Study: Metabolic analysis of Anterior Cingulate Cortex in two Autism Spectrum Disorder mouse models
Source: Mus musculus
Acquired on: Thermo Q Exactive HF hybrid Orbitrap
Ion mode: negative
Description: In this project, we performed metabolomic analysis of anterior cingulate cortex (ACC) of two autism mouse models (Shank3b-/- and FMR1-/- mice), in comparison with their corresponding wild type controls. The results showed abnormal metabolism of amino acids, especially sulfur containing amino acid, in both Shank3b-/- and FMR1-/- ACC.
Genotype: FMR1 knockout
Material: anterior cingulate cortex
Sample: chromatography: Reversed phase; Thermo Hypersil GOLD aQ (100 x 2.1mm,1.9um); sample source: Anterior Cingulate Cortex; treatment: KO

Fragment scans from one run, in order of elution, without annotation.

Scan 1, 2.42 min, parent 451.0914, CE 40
- 124.8988 (7261)
- 187.9852 (7070)
- 188.1054 (8223)
- 235.1761 (7207)
- 326.2515 (7939)
- 338.7296 (8345)
- 339.2805 (7129)
- 348.8642 (9414)
- 451.0898 (10000)

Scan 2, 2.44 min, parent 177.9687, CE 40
- 59.0140 (10000)
- 90.9238 (444)
- 91.9318 (319)

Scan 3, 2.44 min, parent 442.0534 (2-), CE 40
- 62.1394 (2649)
- 69.4688 (2686)
- 74.0077 (3291)
- 78.9594 (10000)
- 126.6248 (3528)
- 143.3822 (3091)
- 203.2453 (3276)
- 203.2654 (3628)
- 211.0010 (3096)
- 247.3923 (3293)
- 308.7825 (3110)
- 325.0136 (3477)

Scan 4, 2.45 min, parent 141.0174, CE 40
- 57.7468 (927)
- 59.0140 (10000)
- 138.5802 (1117)

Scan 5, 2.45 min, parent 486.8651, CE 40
- 144.1031 (7681)
- 150.9997 (6826)
- 214.2228 (6890)
- 240.1161 (6973)
- 327.9113 (10000)
- 342.3965 (6909)
- 375.1233 (8306)
- 441.4071 (7373)
- 450.1604 (7593)

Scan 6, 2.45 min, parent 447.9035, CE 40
- 62.8855 (7739)
- 67.4413 (10000)
- 69.6248 (8438)
- 70.9287 (8960)
- 94.4386 (7808)
- 117.6687 (9351)
- 230.6536 (8110)
- 324.5804 (8032)
- 345.8709 (8081)

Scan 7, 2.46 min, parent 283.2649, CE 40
- 283.1879 (127)
- 283.2649 (10000)

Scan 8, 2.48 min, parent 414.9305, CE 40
- 59.0140 (10000)
- 67.6395 (4185)
- 71.2011 (4275)
- 72.3511 (4976)
- 114.1738 (5254)
- 302.2805 (4934)

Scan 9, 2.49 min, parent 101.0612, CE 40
- 99.9263 (7983)
- 100.9263 (4534)
- 100.9340 (2634)
- 101.0611 (10000)

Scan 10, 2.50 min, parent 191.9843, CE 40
- 59.0140 (10000)
- 90.9236 (241)
- 107.9265 (717)
- 150.9355 (210)

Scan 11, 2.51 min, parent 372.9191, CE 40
- 59.0140 (10000)
- 62.8835 (1292)
- 115.8516 (1329)
- 115.9206 (2065)
- 160.8769 (1490)
- 236.9723 (1458)
- 241.0137 (1350)

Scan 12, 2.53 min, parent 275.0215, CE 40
- 79.8927 (2405)
- 134.8635 (2585)
- 273.0067 (10000)
- 275.0193 (3245)

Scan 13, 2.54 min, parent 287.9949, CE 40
- 59.0140 (10000)
- 65.6935 (764)
- 80.7707 (720)
- 80.9634 (878)
- 126.6710 (765)
- 133.2607 (770)

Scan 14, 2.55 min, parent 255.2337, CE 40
- 237.2227 (52)
- 255.2337 (10000)

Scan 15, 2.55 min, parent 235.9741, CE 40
- 59.0140 (10000)
- 191.9845 (715)
- 208.9510 (273)
- 235.9740 (456)

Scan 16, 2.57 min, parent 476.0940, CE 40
- 78.9593 (10000)
- 476.0944 (4255)

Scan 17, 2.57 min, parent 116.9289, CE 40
- 99.9261 (3416)
- 100.9262 (175)
- 116.9288 (10000)

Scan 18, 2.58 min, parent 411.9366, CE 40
- 59.0140 (10000)
- 134.8450 (792)
- 234.9770 (2025)
- 235.9734 (5181)
- 270.0204 (926)

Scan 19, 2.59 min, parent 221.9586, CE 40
- 59.0141 (10000)
- 91.9318 (683)
- 151.9533 (679)
- 177.9689 (5781)

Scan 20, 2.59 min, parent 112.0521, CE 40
- 82.0157 (255)
- 112.0520 (10000)

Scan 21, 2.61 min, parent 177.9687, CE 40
- 59.0140 (10000)
- 90.9237 (483)
- 91.9317 (294)
- 151.9535 (301)

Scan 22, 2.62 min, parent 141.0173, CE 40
- 59.0140 (10000)
- 74.8437 (775)
- 75.2397 (926)
- 101.1347 (1037)

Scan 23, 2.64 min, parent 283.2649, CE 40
- 70.8154 (101)
- 283.2650 (10000)

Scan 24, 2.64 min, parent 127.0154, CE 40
- 53.3544 (8565)
- 68.2972 (9645)
- 89.1806 (10000)
- 125.2987 (9199)

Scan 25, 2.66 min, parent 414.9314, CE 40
- 59.0139 (10000)
- 94.6122 (5527)
- 95.1258 (4668)
- 158.5663 (4326)
- 166.4546 (4175)
- 291.3926 (4976)

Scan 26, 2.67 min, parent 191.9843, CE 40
- 59.0140 (10000)
- 90.9238 (311)
- 91.9318 (203)
- 107.9269 (771)
- 150.9350 (246)

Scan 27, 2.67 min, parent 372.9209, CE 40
- 59.0140 (10000)
- 61.0185 (1283)
- 115.9213 (1528)
- 236.9734 (3762)
- 328.8522 (1158)

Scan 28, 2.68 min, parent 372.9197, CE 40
- 59.0140 (10000)
- 95.0914 (1689)
- 107.9855 (1525)
- 155.1359 (1920)
- 193.9661 (2473)
- 236.9726 (4431)
- 261.9657 (2103)

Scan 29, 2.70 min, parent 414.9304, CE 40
- 59.0140 (10000)
- 59.0258 (4050)
- 114.0539 (4209)
- 129.0941 (4180)
- 191.8465 (4441)
- 261.3297 (4514)

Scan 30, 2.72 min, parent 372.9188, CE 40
- 59.0141 (10000)
- 60.0089 (1233)
- 80.9627 (1371)
- 115.9207 (1948)
- 235.9759 (1792)
- 236.9734 (1954)

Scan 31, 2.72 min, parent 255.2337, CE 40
- 255.1533 (110)
- 255.2337 (10000)
- 255.2974 (142)

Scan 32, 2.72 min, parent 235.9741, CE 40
- 59.0140 (10000)
- 191.9846 (798)
- 208.9509 (258)
- 235.9740 (489)

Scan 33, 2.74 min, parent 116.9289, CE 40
- 99.9261 (3320)
- 100.9262 (190)
- 116.9289 (10000)

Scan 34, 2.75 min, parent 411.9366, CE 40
- 59.0140 (10000)
- 140.9284 (1144)
- 233.8685 (970)
- 234.9778 (1730)
- 235.9738 (6343)
- 302.2915 (1598)
- 323.0464 (999)
- 339.2545 (1027)

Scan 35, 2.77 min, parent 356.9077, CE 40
- 59.0139 (10000)
- 135.9577 (8086)
- 177.9686 (7603)
- 237.1867 (4302)
- 243.9587 (5034)
- 302.2925 (9722)
- 328.1247 (4707)

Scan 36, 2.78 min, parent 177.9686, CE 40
- 59.0140 (10000)
- 90.9238 (412)
- 91.9317 (342)
- 151.9528 (260)

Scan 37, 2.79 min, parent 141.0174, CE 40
- 53.0846 (841)
- 59.0141 (10000)
- 90.9482 (969)
- 131.8989 (972)

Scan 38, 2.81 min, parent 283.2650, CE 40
- 70.8154 (112)
- 283.2650 (10000)

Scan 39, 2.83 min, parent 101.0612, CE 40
- 99.9261 (5991)
- 100.9263 (3779)
- 100.9340 (1661)
- 100.9787 (427)
- 101.0248 (693)
- 101.0611 (10000)

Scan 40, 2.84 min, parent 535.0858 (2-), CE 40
- 78.9595 (8608)
- 122.9544 (8081)
- 135.4177 (9219)
- 137.2449 (10000)
- 147.7761 (9395)
- 297.3762 (8521)
- 346.1133 (9785)
- 408.6845 (9917)

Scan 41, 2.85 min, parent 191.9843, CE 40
- 59.0140 (10000)
- 90.9238 (287)
- 107.9270 (665)

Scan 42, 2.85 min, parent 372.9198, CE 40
- 59.0140 (10000)
- 63.9771 (1588)
- 113.1318 (1874)
- 149.1144 (1973)
- 174.9347 (2690)
- 236.9735 (2139)
- 321.0126 (1614)
- 330.9124 (1892)
- 363.4484 (1581)

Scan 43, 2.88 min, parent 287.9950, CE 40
- 52.8727 (842)
- 57.8506 (746)
- 59.0140 (10000)
- 64.5390 (736)
- 211.7249 (898)
- 245.1289 (955)

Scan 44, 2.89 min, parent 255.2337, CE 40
- 63.8079 (118)
- 255.2338 (10000)

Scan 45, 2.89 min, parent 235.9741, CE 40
- 59.0140 (10000)
- 60.0174 (202)
- 191.9845 (764)
- 208.9511 (284)
- 235.9741 (507)

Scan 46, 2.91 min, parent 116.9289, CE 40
- 99.9262 (3450)
- 100.9263 (197)
- 116.9289 (10000)

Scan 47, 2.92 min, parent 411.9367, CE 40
- 59.0140 (10000)
- 81.9836 (894)
- 99.9258 (1261)
- 156.8663 (898)
- 234.9757 (1729)
- 235.9741 (6299)

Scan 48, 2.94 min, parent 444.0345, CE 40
- 67.9243 (1680)
- 79.8835 (1599)
- 135.0319 (10000)
- 267.0756 (5259)
- 398.0100 (2213)

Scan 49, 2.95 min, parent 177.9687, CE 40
- 59.0141 (10000)
- 90.9238 (358)
- 91.9217 (201)
- 91.9318 (252)
- 151.9533 (252)

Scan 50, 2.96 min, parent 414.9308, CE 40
- 59.0140 (10000)
- 71.0275 (5225)
- 107.0012 (6641)
- 126.0822 (5708)
- 236.9750 (5410)

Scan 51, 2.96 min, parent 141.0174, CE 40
- 50.0820 (928)
- 50.2450 (1165)
- 59.0140 (10000)
- 77.6974 (986)
- 80.5425 (1193)
- 101.1229 (972)

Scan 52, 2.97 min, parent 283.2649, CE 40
- 283.1683 (95)
- 283.2649 (10000)
- 283.3403 (140)

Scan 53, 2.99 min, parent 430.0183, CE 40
- 85.1193 (3110)
- 135.0316 (10000)
- 149.1214 (3643)
- 161.9123 (3904)
- 172.9395 (3350)
- 203.0273 (3425)

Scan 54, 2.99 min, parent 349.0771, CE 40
- 50.0018 (648)
- 111.9630 (625)
- 135.0317 (10000)
- 172.9373 (708)
- 267.0745 (7295)

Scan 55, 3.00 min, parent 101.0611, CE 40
- 57.0350 (421)
- 101.0611 (10000)

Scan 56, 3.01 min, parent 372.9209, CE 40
- 59.0140 (10000)
- 122.9730 (1619)
- 196.1428 (1772)
- 236.9735 (1973)
- 237.0964 (1835)
- 302.2930 (3162)

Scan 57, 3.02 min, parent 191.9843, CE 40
- 59.0140 (10000)
- 90.9239 (243)
- 107.9268 (758)

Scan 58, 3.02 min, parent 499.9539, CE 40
- 112.8868 (6611)
- 286.0544 (8022)
- 302.2997 (10000)
- 344.3088 (6572)
- 359.3331 (6919)

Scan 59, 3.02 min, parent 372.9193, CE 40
- 59.0141 (10000)
- 74.9738 (2019)
- 115.9213 (2646)
- 174.9341 (2087)
- 206.2049 (2214)
- 236.9735 (2888)
- 237.9779 (2690)
- 290.8341 (2211)
- 340.9317 (2479)

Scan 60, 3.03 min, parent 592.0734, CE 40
- 135.0319 (9429)
- 209.9587 (6387)
- 302.2822 (6465)
- 460.0274 (6221)
- 592.0754 (10000)
